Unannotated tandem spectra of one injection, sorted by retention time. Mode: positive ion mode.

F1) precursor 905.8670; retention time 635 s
over 10%	602.5226, 603.5285, 604.5358, 605.5408, 606.5447, 607.5569, 608.5594, 888.8005
up to 10%	631.5571, 632.5594

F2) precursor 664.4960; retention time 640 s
over 10%	367.3375, 369.3483, 496.2673, 608.3829, 647.5663, 664.4999
up to 10%	243.2074, 259.2397, 629.5214, 647.4342

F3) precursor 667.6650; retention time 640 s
over 10%	369.3509, 370.3545
up to 10%	135.1170, 147.1169, 161.1326, 175.1480, 233.2262, 243.2108, 244.2143, 259.2419

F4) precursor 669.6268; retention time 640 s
over 10%	369.3517, 370.3551, 371.3588, 372.3623, 669.6285
up to 10%	147.1169, 148.1204, 161.1323, 162.1350, 244.2138

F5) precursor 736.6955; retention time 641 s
over 10%	88.1140, 701.5801, 736.6912
up to 10%	88.0784, 116.1457, 178.9971, 431.2829, 683.5697, 719.5779, 719.7250

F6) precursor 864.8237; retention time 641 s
over 10%	551.5015, 563.5015, 565.5188, 577.5184, 579.5338, 591.5339, 605.5493
up to 10%	593.5482, 619.5673, 847.7736

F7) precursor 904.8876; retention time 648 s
over 10%	577.5184, 603.5323, 605.5475, 607.5609, 631.5645, 887.8066
up to 10%	265.2529, 341.3056, 575.5035, 901.9420

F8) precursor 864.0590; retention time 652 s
over 10%	563.5386, 564.5415, 577.5206, 578.5229, 589.5557, 590.5582, 846.7997
up to 10%	307.2934, 603.5422, 604.5255

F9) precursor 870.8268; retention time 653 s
over 10%	581.5385, 582.5417, 583.5430, 870.8184
up to 10%	573.4754, 573.4961, 575.4952, 579.5352, 580.5327, 853.7458

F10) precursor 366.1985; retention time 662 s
over 10%	88.1135, 201.0450, 279.0950, 366.2007
up to 10%	102.1258, 181.0556, 279.1870, 283.1726, 314.9366, 331.2480

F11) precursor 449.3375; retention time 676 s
over 10%	59.0630, 449.3408
up to 10%	88.1133, 89.1180, 102.1283, 348.2006, 366.1808, 366.2094, 366.2411, 369.3002

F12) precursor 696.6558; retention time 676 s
over 10%	369.3504, 581.5399, 696.6596
up to 10%	161.1306, 233.2217, 327.2282, 328.2323, 397.3814, 579.5327, 679.5237

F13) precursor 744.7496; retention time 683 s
over 10%	447.4941, 727.7311, 744.7590
up to 10%	184.0741, 279.2297, 298.2740, 464.5214, 517.4953, 543.5880, 603.5417

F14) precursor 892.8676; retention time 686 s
over 10%	575.3777, 591.5709, 593.5842, 619.5996, 621.6160, 647.6282, 827.6559, 857.7060, 875.7151, 875.8352

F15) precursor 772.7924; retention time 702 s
over 10%	475.5231, 755.7626, 772.7895
up to 10%	97.1028, 111.1173, 184.0729, 279.2294, 298.2758, 492.5521, 643.6314

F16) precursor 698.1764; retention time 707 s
over 10%	521.1368, 594.1682, 638.1562, 698.1783
up to 10%	498.1530, 550.1820, 579.1435, 656.1686

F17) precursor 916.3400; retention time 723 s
over 10%	611.8752, 612.8823, 613.8925, 916.3372
up to 10%	610.8730, 614.8987, 821.4552, 834.6370, 838.0963, 881.5477

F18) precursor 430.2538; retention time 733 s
over 10%	88.1136, 102.1283, 430.2494
up to 10%	165.0904, 166.0943, 262.9805, 344.9877, 345.2367, 369.9308, 384.3420

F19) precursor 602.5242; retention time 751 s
over 10%	88.1138, 525.2256
up to 10%	384.3145, 413.2560, 537.2542, 585.3332, 585.4517

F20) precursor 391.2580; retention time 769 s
over 10%	149.0236, 167.0340
up to 10%	57.0726, 71.0874, 113.1329, 121.0286, 261.1487, 279.1591

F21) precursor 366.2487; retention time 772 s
over 10%	88.1130, 201.0465, 279.0934
up to 10%	181.0633, 223.1069, 279.1805, 282.1801, 306.1592, 324.1910, 331.2491

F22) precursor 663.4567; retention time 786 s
over 10%	495.2641, 551.3275, 576.4139, 607.3878, 663.4477
up to 10%	88.1136, 102.1288, 383.1386, 439.2025, 562.3998

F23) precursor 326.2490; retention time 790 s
over 10%	88.1133, 309.2289, 326.2449
up to 10%	89.1170, 102.1286, 225.1200, 239.1459, 265.9561, 265.9872, 284.1949

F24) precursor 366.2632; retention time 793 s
over 10%	88.1130, 279.0931, 366.2626
up to 10%	201.0468, 223.1069, 282.1820, 283.1365, 283.1746, 324.1915, 331.2520

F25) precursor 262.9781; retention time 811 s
over 10%	101.9504, 104.9925, 143.0549, 162.0091, 180.9774, 203.0349, 203.1129
up to 10%	82.9994, 101.0097, 203.0796

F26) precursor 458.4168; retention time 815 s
over 10%	88.1133, 398.2947, 441.3178, 458.4207
up to 10%	89.1174, 102.1282, 132.1400, 286.1642, 315.1834, 397.2915

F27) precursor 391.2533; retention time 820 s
over 10%	149.0234, 167.0337
up to 10%	57.0727, 71.0874, 113.1330, 121.0285, 261.1483, 279.1595

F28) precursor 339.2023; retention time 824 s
over 10%	88.1133, 98.9754, 102.1291, 158.9968, 219.0551, 256.1666, 278.9052, 279.0580, 320.9525, 339.2046

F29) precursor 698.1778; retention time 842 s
over 10%	521.1393, 594.1678, 638.1569, 698.1780
up to 10%	498.1532, 550.1762, 579.1422, 656.1697

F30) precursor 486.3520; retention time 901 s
over 10%	88.1132, 486.3532
up to 10%	59.0619, 102.1291, 269.1058, 398.0670, 399.2554, 401.1726, 403.2545, 442.0791

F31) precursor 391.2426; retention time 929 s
over 10%	149.0237, 167.0345
up to 10%	57.0731, 71.0877, 113.1334, 121.0289, 261.1493, 279.1599

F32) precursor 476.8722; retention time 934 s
over 10%	128.9535, 263.0142, 398.8209, 398.8350, 414.8334, 416.9144, 417.0008, 432.9770, 440.8814, 460.2724

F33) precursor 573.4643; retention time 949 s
over 10%	59.0629, 573.4636
up to 10%	102.1263, 415.2735, 455.2222, 513.1793, 513.1991, 513.2268, 538.3148, 556.3363

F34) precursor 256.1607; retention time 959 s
over 10%	84.0828, 85.0415, 105.0338, 113.9511, 127.0864, 154.9771, 163.0747, 195.9530, 214.1541, 239.1435

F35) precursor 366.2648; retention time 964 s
over 10%	88.1135, 279.0940, 366.2622
up to 10%	201.0469, 223.1084, 257.2144, 282.1819, 283.1791, 324.1910, 331.2528

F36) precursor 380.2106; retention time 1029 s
over 10%	88.1137, 102.1286, 259.9395, 279.0931, 297.1893
up to 10%	195.1213, 201.0461, 251.0453, 319.8832, 363.3083

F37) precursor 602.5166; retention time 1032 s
over 10%	88.1134, 602.5139
up to 10%	212.1155, 384.3101, 385.3306, 413.2657, 417.2520, 525.2183, 537.2461, 585.4199

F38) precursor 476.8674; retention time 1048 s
over 10%	345.0927, 356.9379, 380.9157, 416.8956, 416.9812, 432.9594, 440.8776, 458.8686, 459.2773, 476.8723

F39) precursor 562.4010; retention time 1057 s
over 10%	88.1134, 562.3983
up to 10%	102.1291, 413.2682, 414.2768, 479.2345, 504.2021

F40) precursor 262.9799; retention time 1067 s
over 10%	82.9989, 101.0090, 104.9928, 143.0194, 143.0564, 203.0755, 203.1125, 262.9824
up to 10%	101.9509, 180.9763

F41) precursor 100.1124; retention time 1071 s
over 10%	55.0582, 83.0873, 100.1152
up to 10%	53.0437, 58.0667, 58.0757, 59.0642

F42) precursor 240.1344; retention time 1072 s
over 10%	85.0413, 127.0884, 240.1351
up to 10%	139.0862, 156.0788, 157.1283, 195.1249, 198.0864, 198.1172, 223.1161

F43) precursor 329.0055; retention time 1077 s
over 10%	98.9854, 174.9928, 176.9913, 251.0022, 252.9981, 329.0042
up to 10%	88.1118, 162.9331, 183.0746, 270.1288

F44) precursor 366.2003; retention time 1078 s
over 10%	88.1134, 279.0928, 366.2029
up to 10%	181.0619, 201.0464, 223.1120, 282.1945, 283.1402, 283.2180, 324.1920

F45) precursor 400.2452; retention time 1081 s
over 10%	88.1129, 271.1538, 400.2461
up to 10%	192.8761, 220.9148, 256.9625, 257.9689, 278.8508, 339.9695, 383.2773

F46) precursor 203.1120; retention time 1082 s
over 10%	70.0636, 82.9988, 101.0084, 143.0140, 143.0545, 161.0910, 173.1088, 203.1097
up to 10%	111.0079, 143.0305

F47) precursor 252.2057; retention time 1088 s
over 10%	102.1294, 109.0419, 126.0664, 151.0858, 168.1139, 169.0950, 210.1254, 210.1615, 235.1662, 252.2069

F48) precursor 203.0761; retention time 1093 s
over 10%	83.0000, 101.0091, 143.0195, 143.0544
up to 10%	101.9506, 102.9697, 111.0024, 161.0266, 161.9733, 188.1283

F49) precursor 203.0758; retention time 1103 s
over 10%	83.0002, 101.0087, 101.9508, 143.0196, 143.0556
up to 10%	102.0041, 111.0067, 161.0716, 161.0931, 203.0735

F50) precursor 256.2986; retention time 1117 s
over 10%	105.0334, 127.0867, 163.0752, 214.1550, 239.1395, 256.2994
up to 10%	84.0827, 85.0402, 154.9773, 197.0917

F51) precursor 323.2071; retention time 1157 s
over 10%	98.9765, 159.0334, 240.1680, 262.9822, 323.2083
up to 10%	104.9928, 219.1249, 222.1233, 240.1407, 281.1989

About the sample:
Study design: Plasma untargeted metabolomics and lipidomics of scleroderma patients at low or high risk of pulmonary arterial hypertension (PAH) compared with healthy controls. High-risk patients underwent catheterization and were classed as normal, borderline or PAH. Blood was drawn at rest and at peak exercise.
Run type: pooled QC
Method: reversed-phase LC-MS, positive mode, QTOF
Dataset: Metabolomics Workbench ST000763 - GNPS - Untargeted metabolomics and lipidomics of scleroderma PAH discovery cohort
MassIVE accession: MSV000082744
